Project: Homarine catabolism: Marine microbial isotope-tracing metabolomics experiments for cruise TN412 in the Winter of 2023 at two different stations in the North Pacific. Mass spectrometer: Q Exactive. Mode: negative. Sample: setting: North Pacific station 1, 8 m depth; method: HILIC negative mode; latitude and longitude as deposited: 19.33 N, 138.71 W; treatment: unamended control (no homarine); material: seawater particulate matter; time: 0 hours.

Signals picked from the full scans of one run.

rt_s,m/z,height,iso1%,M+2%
375,64.005,6.8e4,-,-
375,160.087,6.5e4,-,-
375,214.109,5.4e4,-,-
375,84.021,5.3e4,-,-
376,133.040,2.5e5,-,-
376,71.013,2.0e5,-,-
376,201.089,1.2e5,-,-
376,224.094,1.1e5,-,-
376,231.100,6.9e4,-,-
376,226.110,6.6e4,-,-
376,192.089,6.2e4,-,-
376,219.088,5.7e4,-,-
376,240.100,5.5e4,-,-
376,141.030,5.4e4,-,-
376,199.082,4.8e4,-,-
376,97.051,4.5e4,-,-
377,86.024,5.2e5,-,-
377,99.019,2.8e5,-,-
377,111.019,2.6e5,-,-
377,176.093,9.2e4,-,-
377,139.062,8.8e4,-,-
377,187.081,8.6e4,-,-
377,63.999,8.3e4,-,-
377,93.028,7.8e4,-,-
377,264.101,5.9e4,-,-
377,126.066,5.8e4,-,-
377,199.098,4.6e4,-,-
378,76.987,4.5e5,-,-
378,94.040,1.6e5,-,-
378,107.060,7.7e4,-,-
378,266.116,6.6e4,-,-
378,218.068,6.1e4,-,-
378,92.013,5.9e4,-,-
378,148.087,4.8e4,-,-
378,162.030,5.5e4,-,-
378,212.018,4.6e4,-,-
380,61.018,9.2e4,-,-
380,168.077,6.9e4,-,-
380,135.970,6.4e4,-,-
380,227.011,5.6e4,-,-
